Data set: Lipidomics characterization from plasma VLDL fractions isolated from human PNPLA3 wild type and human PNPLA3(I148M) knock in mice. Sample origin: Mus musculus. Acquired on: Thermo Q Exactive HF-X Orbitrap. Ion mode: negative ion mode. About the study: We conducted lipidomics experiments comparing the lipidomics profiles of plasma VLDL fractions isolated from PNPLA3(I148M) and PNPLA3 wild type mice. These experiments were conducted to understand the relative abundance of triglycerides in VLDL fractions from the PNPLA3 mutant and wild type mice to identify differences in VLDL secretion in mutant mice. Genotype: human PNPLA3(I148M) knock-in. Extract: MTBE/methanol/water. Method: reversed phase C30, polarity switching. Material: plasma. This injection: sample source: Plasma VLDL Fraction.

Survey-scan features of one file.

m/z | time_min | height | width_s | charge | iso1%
349.9452 | 1.00 | 1.3e5 | 3 | - | -
213.8728 | 1.00 | 9.7e4 | 4 | - | -
298.9431 | 1.01 | 2.4e5 | 5 | - | -
238.9318 | 1.01 | 2.3e5 | 5 | - | -
257.9394 | 1.01 | 2.2e5 | 10 | - | -
316.9486 | 1.01 | 2.0e5 | 14 | - | -
225.8971 | 1.01 | 1.9e5 | 4 | - | -
226.9944 | 1.01 | 1.6e5 | 5 | - | -
458.9134 | 1.01 | 1.3e5 | 10 | - | -
225.0163 | 1.01 | 9.0e4 | 7 | - | -
535.9061 | 1.01 | 8.4e4 | 5 | - | -
218.9652 | 1.01 | 7.4e4 | 5 | - | -
259.9361 | 1.01 | 7.2e4 | 6 | - | -
494.8716 | 1.03 | 2.0e5 | 15 | - | -
316.9605 | 1.03 | 1.8e5 | 13 | - | -
492.8745 | 1.03 | 1.7e5 | 10 | - | -
306.9195 | 1.03 | 1.3e5 | 12 | - | -
496.8687 | 1.03 | 1.3e5 | 13 | - | -
460.9106 | 1.03 | 1.1e5 | 12 | - | -
374.9070 | 1.03 | 9.9e4 | 12 | - | -
530.8296 | 1.03 | 9.6e4 | 13 | - | -
227.9895 | 1.03 | 8.2e4 | 8 | - | -
519.8934 | 1.03 | 7.6e4 | 4 | - | -
528.8326 | 1.04 | 1.3e5 | 16 | - | -
462.9075 | 1.04 | 7.6e4 | 13 | - | -
510.8831 | 1.06 | 1.9e5 | 12 | - | -
384.9359 | 1.06 | 1.1e5 | 21 | - | -
542.8498 | 1.06 | 8.0e4 | 17 | - | -
248.9495 | 1.07 | 1.4e5 | 9 | - | -
226.9657 | 1.07 | 7.2e4 | 16 | - | -
526.8355 | 1.07 | 7.1e4 | 16 | - | -
246.9058 | 1.09 | 2.1e5 | 10 | - | -
343.0576 | 1.09 | 1.9e5 | 8 | - | -
244.9082 | 1.09 | 1.9e5 | 12 | - | -
241.1444 | 1.09 | 1.8e5 | 11 | - | -
224.8033 | 1.09 | 7.3e4 | 77 | - | -
474.9264 | 1.09 | 7.1e4 | 10 | - | -
284.1141 | 1.10 | 9.7e4 | 7 | - | -
458.8948 | 1.10 | 7.3e4 | 30 | - | -
249.0030 | 1.12 | 1.9e5 | 22 | - | -
508.8881 | 1.12 | 1.3e5 | 13 | - | -
578.8699 | 1.13 | 9.1e4 | 8 | - | -
452.9232 | 1.13 | 8.2e4 | 13 | - | -
442.8948 | 1.13 | 7.1e4 | 12 | - | -
335.1292 | 1.13 | 7.0e4 | 9 | - | -
588.8999 | 1.15 | 1.3e5 | 15 | - | -
544.8459 | 1.16 | 8.3e4 | 13 | - | -
447.1351 | 1.18 | 2.1e5 | 10 | 1 | 26
411.1607 | 1.21 | 2.3e5 | 12 | 1 | 29
333.1137 | 1.21 | 1.2e5 | 12 | - | -
306.1222 | 1.21 | 1.1e5 | 10 | - | -
228.1603 | 1.21 | 9.2e4 | 10 | - | -
383.1099 | 1.21 | 7.7e4 | 4 | - | -
211.0973 | 1.22 | 1.9e5 | 10 | - | -
209.1543 | 1.24 | 9.8e4 | 13 | - | -
517.2023 | 1.24 | 8.9e4 | 14 | - | -
261.1347 | 1.24 | 7.0e4 | 6 | - | -
213.0556 | 1.25 | 1.3e5 | 9 | - | -
251.0916 | 1.27 | 7.2e4 | 20 | - | -
295.1554 | 1.30 | 1.0e5 | 10 | - | -
253.1448 | 1.31 | 1.8e5 | 10 | - | -
248.8978 | 1.32 | 3.4e5 | 7 | - | -
201.1129 | 1.32 | 1.6e5 | 7 | - | -
322.9709 | 1.32 | 1.0e5 | 7 | - | -
448.0424 | 1.34 | 2.7e5 | 7 | - | -
498.9313 | 1.34 | 1.2e5 | 13 | - | -
224.8880 | 1.34 | 8.7e4 | 5 | - | -
333.0774 | 1.39 | 8.6e4 | 7 | - | -
309.1712 | 1.40 | 2.8e5 | 10 | 1 | 27
248.9537 | 1.40 | 2.0e5 | 6 | - | -
236.1056 | 1.40 | 1.1e5 | 10 | - | -
215.0511 | 1.40 | 7.1e4 | 5 | - | -
239.1291 | 1.43 | 2.5e5 | 9 | - | -
249.0074 | 1.43 | 1.7e5 | 14 | - | -
317.0823 | 1.43 | 8.5e4 | 9 | - | -
221.1544 | 1.43 | 7.3e4 | 9 | - | -
409.1086 | 1.48 | 2.0e5 | 9 | 1 | 26
523.1017 | 1.49 | 1.7e5 | 8 | 1 | 36
223.7979 | 1.50 | 1.1e5 | 28 | - | -
293.1401 | 1.57 | 8.5e4 | 10 | - | -
207.8365 | 1.58 | 3.1e5 | 5 | - | -
205.8393 | 1.58 | 2.7e5 | 4 | - | -
217.8653 | 1.58 | 1.7e5 | 4 | - | -
248.9399 | 1.60 | 1.7e5 | 6 | - | -
224.8868 | 1.61 | 8.8e4 | 6 | - | -
265.1482 | 1.66 | 3.4e5 | 12 | 1 | 14
289.0875 | 1.66 | 1.0e5 | 6 | - | -
434.1442 | 1.66 | 9.1e4 | 17 | - | -
248.9371 | 1.66 | 8.1e4 | 7 | - | -
502.1494 | 1.67 | 9.1e4 | 10 | - | -
248.9057 | 1.69 | 2.4e5 | 12 | - | -
433.1410 | 1.72 | 3.3e5 | 16 | - | -
221.8005 | 1.72 | 8.5e4 | 43 | - | -
249.0090 | 1.73 | 9.0e4 | 9 | - | -
388.1558 | 1.75 | 1.4e5 | 12 | 1 | 32
249.1179 | 1.75 | 6.9e4 | 32 | - | -
248.9424 | 1.79 | 1.9e5 | 32 | - | -
352.8542 | 1.82 | 2.8e5 | 6 | - | -
210.8838 | 1.82 | 2.5e5 | 23 | - | -
212.8816 | 1.82 | 1.6e5 | 78 | - | -
